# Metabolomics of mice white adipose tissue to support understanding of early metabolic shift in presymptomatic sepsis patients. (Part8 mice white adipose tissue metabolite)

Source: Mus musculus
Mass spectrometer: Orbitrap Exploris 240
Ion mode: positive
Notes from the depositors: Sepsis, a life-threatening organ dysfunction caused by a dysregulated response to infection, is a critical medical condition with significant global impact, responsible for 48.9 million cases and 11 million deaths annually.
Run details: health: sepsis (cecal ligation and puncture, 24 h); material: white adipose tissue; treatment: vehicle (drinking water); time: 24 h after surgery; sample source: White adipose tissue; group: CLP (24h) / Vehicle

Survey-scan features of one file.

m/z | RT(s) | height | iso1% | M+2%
543.304 | 319 | 2.5e5 | 96 | -
199.144 | 319 | 1.9e5 | - | -
302.196 | 320 | 9.7e5 | - | -
375.239 | 320 | 9.1e5 | - | -
274.140 | 320 | 5.3e5 | - | -
419.252 | 320 | 4.7e5 | - | -
450.248 | 320 | 3.9e5 | - | -
430.277 | 320 | 3.1e5 | - | -
576.306 | 320 | 2.7e5 | - | -
161.092 | 320 | 2.6e5 | - | -
348.176 | 320 | 2.4e5 | - | -
630.167 | 321 | 1.4e6 | - | -
359.229 | 321 | 1.2e6 | - | -
474.249 | 321 | 1.0e6 | 24 | -
192.138 | 321 | 9.4e5 | 11 | -
476.265 | 321 | 7.8e5 | - | -
297.108 | 321 | 6.4e5 | - | -
479.788 | 321 | 6.1e5 | - | -
480.283 | 321 | 5.6e5 | 25 | -
459.754 | 321 | 5.1e5 | 34 | -
836.996 | 321 | 4.7e5 | 79 | -
345.225 | 321 | 4.5e5 | - | -
323.039 | 321 | 4.4e5 | - | -
419.002 | 321 | 4.3e5 | 57 | -
154.044 | 321 | 4.2e5 | - | -
535.129 | 321 | 4.2e5 | - | -
808.487 | 321 | 3.7e5 | 72 | -
451.267 | 321 | 3.7e5 | - | -
523.783 | 321 | 3.6e5 | 64 | -
388.255 | 321 | 3.2e5 | - | -
602.350 | 321 | 2.8e5 | - | -
133.049 | 321 | 2.8e5 | - | -
301.679 | 321 | 2.5e5 | - | -
389.203 | 321 | 2.2e5 | - | -
317.182 | 321 | 2.1e5 | - | -
215.139 | 321 | 1.8e6 | 11 | -
201.123 | 321 | 1.5e6 | - | -
235.658 | 321 | 1.5e6 | 21 | -
338.859 | 321 | 1.4e6 | 48 | -
362.086 | 321 | 1.2e6 | - | -
586.361 | 321 | 1.1e6 | 56 | -
470.309 | 321 | 1.1e6 | - | -
311.124 | 321 | 9.9e5 | - | -
136.062 | 321 | 8.6e5 | - | -
389.251 | 321 | 7.8e5 | - | -
445.196 | 321 | 7.1e5 | 41 | -
293.113 | 321 | 6.8e5 | - | -
507.785 | 321 | 5.2e5 | - | -
292.133 | 321 | 5.2e5 | - | -
368.073 | 321 | 5.0e5 | - | -
292.169 | 321 | 5.0e5 | - | -
446.016 | 321 | 4.9e5 | - | -
391.240 | 321 | 4.5e5 | - | -
130.086 | 321 | 3.4e5 | - | -
368.182 | 321 | 3.4e5 | - | -
69.034 | 321 | 3.0e5 | - | -
375.188 | 321 | 2.6e5 | - | -
276.108 | 321 | 2.5e5 | - | -
417.198 | 321 | 2.4e5 | - | -
445.008 | 321 | 2.1e5 | - | -
616.290 | 321 | 2.0e5 | - | -
543.999 | 321 | 2.0e5 | 85 | -
352.198 | 322 | 1.1e6 | 15 | -
294.689 | 322 | 7.6e5 | - | -
376.682 | 322 | 6.5e5 | 49 | -
335.675 | 322 | 6.5e5 | - | -
373.281 | 322 | 6.3e5 | - | -
279.134 | 322 | 5.7e5 | - | -
316.127 | 322 | 4.4e5 | - | -
567.005 | 322 | 3.7e5 | 87 | -
325.685 | 322 | 3.6e5 | - | -
264.652 | 322 | 3.4e5 | - | -
389.238 | 322 | 3.3e5 | - | -
397.748 | 322 | 3.0e5 | - | -
362.211 | 322 | 2.8e5 | - | -
563.005 | 322 | 2.5e5 | - | -
588.372 | 322 | 2.5e5 | - | -
290.171 | 323 | 1.1e6 | - | -
416.262 | 323 | 8.1e5 | 20 | 11
577.280 | 323 | 4.9e5 | 52 | -
444.743 | 323 | 3.9e5 | - | -
314.698 | 323 | 3.6e5 | - | -
250.144 | 323 | 2.4e5 | - | -
624.711 | 323 | 8.7e5 | 110 | -
488.247 | 323 | 5.1e5 | - | -
552.302 | 323 | 3.6e5 | - | -
331.234 | 323 | 3.5e5 | - | -
469.036 | 323 | 3.5e5 | - | -
468.785 | 323 | 3.2e5 | 49 | -
293.162 | 323 | 2.8e5 | - | -
151.061 | 323 | 2.5e5 | - | -
460.288 | 323 | 2.4e5 | - | -
730.852 | 323 | 2.0e5 | - | -
101.060 | 323 | 1.9e5 | - | -
98.175 | 324 | 1.0e6 | - | -
375.235 | 324 | 9.3e5 | - | -
459.254 | 324 | 8.8e5 | - | -
150.055 | 324 | 6.9e5 | - | -
397.172 | 324 | 4.6e5 | - | -
182.081 | 324 | 2.1e5 | - | -
